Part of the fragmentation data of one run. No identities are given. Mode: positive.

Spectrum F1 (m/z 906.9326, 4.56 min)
minor, 0-10%: 583.2906	903.2997	159.0942	229.1791	508.1384	487.2485	448.1542	188.1057	554.2376	196.1068. moderate, 10-30%: 683.3600	169.1334	654.3636	426.2759. major, 30-100%: 682.3583	486.2392	229.1542	425.2771.

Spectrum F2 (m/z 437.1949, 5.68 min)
minor, 0-10%: 409.2106	140.0739	135.0023	136.0865	92.0571	259.0818	337.1075	164.9441	369.9769	86.0974	288.0321	298.2700	159.0741	244.9605	317.2115	155.0135	186.9133. major, 30-100%: 437.1936.

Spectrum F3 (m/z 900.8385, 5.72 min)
minor, 0-10%: 584.3586	201.1270	792.8162	229.2050	848.9431	692.3640	484.3176	598.3516	799.0414	264.1007. moderate, 10-30%: 230.1571	640.3575	535.3210	585.3674	890.5261	600.3649	641.3763. major, 30-100%: 229.1534.

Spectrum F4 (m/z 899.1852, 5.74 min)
minor, 0-10%: 515.7753	833.3475	445.9722	700.4003	784.3975	841.1414	405.9835. moderate, 10-30%: 868.5331	698.4038	601.3376	437.1917	203.0996	230.1557	714.3636	135.0008	692.4002	212.1015. major, 30-100%: 229.1547.

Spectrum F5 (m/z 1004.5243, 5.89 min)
moderate, 10-30%: 415.1748	101.0694	394.1757	514.2336	702.3026	396.1663	267.1165	416.1655	964.8514	701.2975	438.1875	265.1145. major, 30-100%: 283.1292	414.1693	136.0749	437.1935	343.1984	513.2360.

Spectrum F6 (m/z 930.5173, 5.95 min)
moderate, 10-30%: 341.1485	517.3090	518.3331	437.1941	168.0914	213.0811	248.0094	798.0629	249.1032	377.2386	174.0873	119.0889	710.4048	147.0704	644.3242. major, 30-100%: 516.3049	358.1709	359.1758.

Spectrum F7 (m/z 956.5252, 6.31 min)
minor, 0-10%: 184.0698	542.3873	520.3355	104.1080	484.2519	544.3292	521.3410	542.4009	433.0159	105.1121	543.3931	258.1291	287.1436	498.5048	146.9819. moderate, 10-30%: 483.2510. major, 30-100%: 542.3236	543.3277.

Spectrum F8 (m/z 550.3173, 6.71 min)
moderate, 10-30%: 185.0803	153.1256	257.9945	488.2652	378.3021	125.0026	281.0901	106.0556	288.9940	86.1000	95.0875	159.9023	460.2572	355.1895	207.9929. major, 30-100%: 365.3070	184.0719	389.3107.

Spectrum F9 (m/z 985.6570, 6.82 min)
minor, 0-10%: 277.1151	528.3069	486.2879	414.9044	523.3118	391.6604	502.3203	639.8267	184.0721. moderate, 10-30%: 104.1067	464.3172	524.3588	480.3476	530.3636	508.3801	504.3569. major, 30-100%: 522.3571	523.3622.

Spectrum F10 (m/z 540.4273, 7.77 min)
minor, 0-10%: 155.1084	181.0797	88.0780	256.2575	203.1818	140.0667	144.9767	154.0965	417.5119	87.0814	309.0149	370.3553. moderate, 10-30%: 169.0867	271.2829	197.0775	297.1671. major, 30-100%: 270.2769	540.4304.

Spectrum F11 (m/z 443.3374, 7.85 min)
minor, 0-10%: 270.2744	140.0643	264.2653	171.1399	245.1906	441.2575	350.2783	213.1073	382.1972	365.1971. moderate, 10-30%: 112.0883	195.0889	119.9997	323.2692	312.1996	209.1472	256.2256. major, 30-100%: 443.3332.

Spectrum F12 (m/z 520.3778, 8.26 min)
moderate, 10-30%: 350.3731	502.3708	366.4068	98.9860	348.4235	136.9226	446.3403	520.3743	188.8042	155.0134	210.1893	222.2253	292.3055	261.1464	502.3202. major, 30-100%: 348.3604	366.3739	349.3626.

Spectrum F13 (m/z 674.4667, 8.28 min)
moderate, 10-30%: 545.3090	489.2507	268.1247	219.1731	325.1892	349.2148	417.1876	300.1580	163.1125	583.3527. major, 30-100%: 323.1855	433.1859	267.1204	527.3094	415.1774	184.0712	471.2436	324.1885.

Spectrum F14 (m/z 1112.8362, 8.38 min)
minor, 0-10%: 551.5073	681.4901. moderate, 10-30%: 758.5593	697.4760	752.5460	782.5637	136.1444	146.9823	646.5469	766.5848	756.6619	185.0751	785.5746. major, 30-100%: 756.5522	734.5762	184.0725	757.5602	735.5669.

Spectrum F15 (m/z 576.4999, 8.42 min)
minor, 0-10%: 305.2012	220.1775	306.2152	316.3171	144.0591	102.0900	317.3385	262.0693	300.3143	475.3925	195.0640	259.1725	103.1001. moderate, 10-30%: 299.3175	87.0425. major, 30-100%: 298.3086	219.1730	576.5010.

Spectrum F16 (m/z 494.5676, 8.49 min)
minor, 0-10%: 95.0854	251.0469	239.1519	478.5310	184.0703	419.2398	308.1068	215.1231	252.0487	425.2569	457.0771	483.7898. moderate, 10-30%: 127.0490	307.1148	363.1669	158.8859	174.0165. major, 30-100%: 494.5669.

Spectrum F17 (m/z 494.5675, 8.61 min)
minor, 0-10%: 451.5526	486.0452	325.2563	184.0735	182.2304	450.1934	478.3231	211.2052	307.1241	133.0858	492.3326	268.2946	364.1613	438.3190	110.0709	208.1396. moderate, 10-30%: 270.3150. major, 30-100%: 494.5676.

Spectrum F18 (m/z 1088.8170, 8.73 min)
minor, 0-10%: 697.4709	698.4763	86.0974	759.5594	1008.5550	95.0467	757.0704	146.9751	699.4835	833.9676	514.7602	680.0172	757.1578	667.4786	760.3604. moderate, 10-30%: 758.5564. major, 30-100%: 756.5529	757.5555.

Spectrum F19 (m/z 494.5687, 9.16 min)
minor, 0-10%: 242.2777	339.3636	270.2847	492.6550	427.2279	281.1129	322.2519	451.0165	223.1245	389.2961	290.7886	85.1025	275.0840	282.2553	149.0916	184.0680	385.7506. major, 30-100%: 494.5673.

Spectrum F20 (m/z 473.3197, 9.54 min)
moderate, 10-30%: 306.1313	250.0805	370.1148	363.1969	298.2805	266.2731	274.1779	147.8586	223.0917	417.2566	199.0912	344.2995	454.2433	254.2854. major, 30-100%: 361.1916	305.1294	249.0654	362.1950.

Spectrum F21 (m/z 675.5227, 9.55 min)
minor, 0-10%: 109.1095	287.2738	375.2037	184.0764	458.3924	580.4686	133.1001	665.7141	223.0473	340.2908	363.2402	377.3670. moderate, 10-30%: 591.0872	377.2662	313.2811	321.2379	378.2828. major, 30-100%: 675.5172.

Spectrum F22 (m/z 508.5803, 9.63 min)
minor, 0-10%: 255.2968	145.0985	121.1017	264.2713	114.1240	224.2326	282.2742	448.7379. moderate, 10-30%: 226.2465	126.0582	102.0650	242.2914	118.0670	312.2657	334.8583	98.9798	277.9987. major, 30-100%: 508.5821.

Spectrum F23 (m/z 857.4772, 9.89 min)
moderate, 10-30%: 857.4776	756.5613	306.9830	797.4926	792.5784	203.1222	552.5298	854.5763	274.1873	163.9949	756.6594	125.0004	246.9163	307.9749	721.4846. major, 30-100%: 184.0702	305.9804	671.5007.

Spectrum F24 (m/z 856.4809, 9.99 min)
moderate, 10-30%: 854.4852	756.5567	306.9862	102.0934	671.5083	304.0208	757.7867	185.0806	573.4836	697.4747	254.1839	725.5489	267.0034	307.9798	403.2448. major, 30-100%: 184.0715	856.4790	305.9842.

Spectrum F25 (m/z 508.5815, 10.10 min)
minor, 0-10%: 505.2997	102.0891	492.5503	226.2555	132.1770	270.3185	271.2716	236.1299	271.3142	113.1280	254.2775	95.0853	257.2732	447.2148	286.3093. moderate, 10-30%: 139.0566	85.0234. major, 30-100%: 508.5801.

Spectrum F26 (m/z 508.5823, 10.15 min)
minor, 0-10%: 403.3838	437.4861	85.1005	365.1741	396.9535	328.0510	282.3196	142.9372	492.5545	184.8829	285.2650	327.2521	426.2002	506.3196	119.0781	249.9794	254.2842. major, 30-100%: 508.5804.

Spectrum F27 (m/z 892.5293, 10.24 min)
moderate, 10-30%: 697.4698	757.5977	820.6224	769.5900	758.5553	164.0070	328.2494	167.9859	530.9694	698.4795	176.1393	724.5196	778.5570	823.6490	834.6106	682.4881. major, 30-100%: 756.5506	757.5506.

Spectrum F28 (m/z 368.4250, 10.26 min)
minor, 0-10%: 121.0649	308.3341	138.0765	213.1076	324.3713	325.3357	271.1578. moderate, 10-30%: 274.0067	87.9854	151.0103	328.1524	160.0861	188.0730	128.9519	162.0540	232.0520	312.2807. major, 30-100%: 368.4281.

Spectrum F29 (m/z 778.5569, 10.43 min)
moderate, 10-30%: 775.5439	111.1243	121.1053	145.0892	697.4745	184.0973	720.4735	577.5134	719.4640	146.9808	595.4700	87.0981	601.5031	185.0707. major, 30-100%: 184.0718	599.4988	361.2721	723.4911.

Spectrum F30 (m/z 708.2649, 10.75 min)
minor, 0-10%: 686.3092	611.1821	377.2737	686.2596	155.1892	334.0737	161.1366	535.6841. moderate, 10-30%: 670.2399	685.2466	651.2015	184.0715	671.2232	564.5526	653.1995. major, 30-100%: 667.2394	668.2386	669.2322.

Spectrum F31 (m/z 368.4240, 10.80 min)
moderate, 10-30%: 203.1078	146.0821	353.2607	145.0986	184.8774	338.2940	136.0468	134.9985	322.9615	244.1238	152.9561	326.1668	255.1160	239.1517	106.9480	254.1421	271.1605. major, 30-100%: 368.4214.

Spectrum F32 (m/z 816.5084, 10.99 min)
minor, 0-10%: 170.1984	173.0187	809.1812	209.1298. moderate, 10-30%: 757.5508	146.9850	697.4850	814.6334	761.5486	814.5077	759.5203	760.6115	573.4841	574.4828	754.5218	124.9982. major, 30-100%: 184.0723	756.5512.

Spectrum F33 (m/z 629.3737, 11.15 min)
minor, 0-10%: 160.1084	313.2784	204.9762	627.5374	230.9775	362.9965	198.8635	496.2674	293.8466	341.0234	496.9780	554.3390	585.5497. moderate, 10-30%: 157.1216	158.9609	216.9197	398.3009. major, 30-100%: 629.3763.

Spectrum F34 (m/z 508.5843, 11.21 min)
minor, 0-10%: 500.5978	148.0085	279.7658	282.3219	283.3148	302.3525	454.5017	136.0449	293.1731	176.0635	176.0393	255.3040	383.0883	383.1427	104.0125	168.0711	253.2594. major, 30-100%: 508.5822.

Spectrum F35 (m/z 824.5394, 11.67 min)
minor, 0-10%: 552.5165	758.5552	822.5358	824.5356	86.1087	770.5043	768.4985	574.4945	195.9680. moderate, 10-30%: 184.0726	698.4855	216.9238	573.4955	551.4997. major, 30-100%: 756.5540	757.5589	146.9824	697.4832.

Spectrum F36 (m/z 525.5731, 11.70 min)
moderate, 10-30%: 522.5956	523.5697	242.8497	482.5255	256.9937	523.5798	190.0111	163.0478	133.0841	270.3217	309.1379	121.0650	233.0284	282.3155	162.0542. major, 30-100%: 480.5159	481.5165	523.5988.

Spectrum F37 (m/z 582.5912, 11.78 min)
minor, 0-10%: 524.5891	379.1873	175.0671	176.0627. moderate, 10-30%: 281.2921	217.1192	102.0671	538.5518	310.3147	254.2910	336.9867	293.2850	537.5374	298.7677	580.3093	281.9508. major, 30-100%: 282.2793	299.3072.

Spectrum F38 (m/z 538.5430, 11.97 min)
minor, 0-10%: 469.1811	206.2484	316.0091	332.8294	282.3380	175.1833	165.8878	240.2730	281.2578. moderate, 10-30%: 281.2983	285.2988	135.0036	254.2479	226.9530. major, 30-100%: 282.2797	536.5793	299.3052	283.2811.

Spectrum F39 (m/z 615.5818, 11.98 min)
minor, 0-10%: 147.0091	414.9579	311.2931	331.9450. moderate, 10-30%: 216.9204	301.0615	283.2750	307.1559	316.2777	362.9185	244.0129	311.1546	137.0811	205.1223	213.0005	315.0344	164.0342. major, 30-100%: 615.5857.

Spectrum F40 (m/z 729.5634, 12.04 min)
moderate, 10-30%: 390.2847	338.2759	190.9271	158.9638	218.9194	265.2424	307.2953	98.0665	563.6133	178.1158	335.0193	86.0992	269.9610	247.0527	425.0156. major, 30-100%: 184.0729	337.2725	339.2890.

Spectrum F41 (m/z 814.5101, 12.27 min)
moderate, 10-30%: 552.5022	573.4905	758.6790	814.5010	124.9984	375.2534	218.0461	291.9660	173.1525	688.4468	747.4979. major, 30-100%: 184.0716	756.5503	146.9798	757.5527	697.4807	216.9233	698.4738.

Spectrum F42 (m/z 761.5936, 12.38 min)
minor, 0-10%: 185.0746	226.9545	639.4971	717.4953	86.0977	147.9857	607.4000	552.5069	313.2837	97.0777	573.4994	120.9668	157.1199	166.0571. moderate, 10-30%: 101.0704	146.9784	757.5566. major, 30-100%: 184.0727.

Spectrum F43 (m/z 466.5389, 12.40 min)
minor, 0-10%: 395.1834	239.1502	175.0312	188.0737	158.9695	273.1792	104.9985	256.9307	240.2736	160.9709	279.1454	96.9246	258.2836	345.6855	162.9947	464.5091. moderate, 10-30%: 242.2869. major, 30-100%: 466.5390.

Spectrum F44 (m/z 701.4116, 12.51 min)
moderate, 10-30%: 364.2633	338.2757	340.2939	134.0881	204.1297	302.9925	310.1382	339.3692	97.0672	136.1238	79.0525. major, 30-100%: 337.2755	339.2887	184.0728	685.4320	563.5522	686.4336	701.4071.

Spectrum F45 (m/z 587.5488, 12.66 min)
minor, 0-10%: 216.9244	127.0739	96.9164	208.8888	288.3224	267.1009	420.9151	444.1274. moderate, 10-30%: 226.9465	158.9671	108.9911	218.9129	135.0011	263.1971	90.9732	116.1036	583.4078. major, 30-100%: 587.5485.

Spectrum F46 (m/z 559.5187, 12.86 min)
minor, 0-10%: 220.9470	254.8307	218.9087	312.1436. moderate, 10-30%: 216.9253	158.9648	226.9478	240.0229	254.0380	293.9051	135.0010	177.1089	281.2938	352.8056	176.0655	217.9344	300.8504. major, 30-100%: 559.5184.

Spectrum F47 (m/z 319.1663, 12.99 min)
minor, 0-10%: 254.1358	261.1119	165.0893	192.0822	227.1296	253.0974	107.0606	278.2011	112.0860. moderate, 10-30%: 278.1357	237.1118	238.1152	212.1043	214.1152	279.1469	169.1031. major, 30-100%: 319.1658	213.1127.

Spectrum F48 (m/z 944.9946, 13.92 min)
major, 30-100%: 805.7817	417.8127	135.0012	510.8976	793.3087	82.9487	502.9397	856.1112	647.7861	877.3552	723.6280	800.6098	341.2408	681.5992	720.6472	941.0261	561.5903	907.4082.

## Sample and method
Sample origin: Homo sapiens
MS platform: maXis
Method: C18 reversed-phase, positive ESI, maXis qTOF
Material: sputum
Project: Cross Sectional CF Sputum Samples
Repository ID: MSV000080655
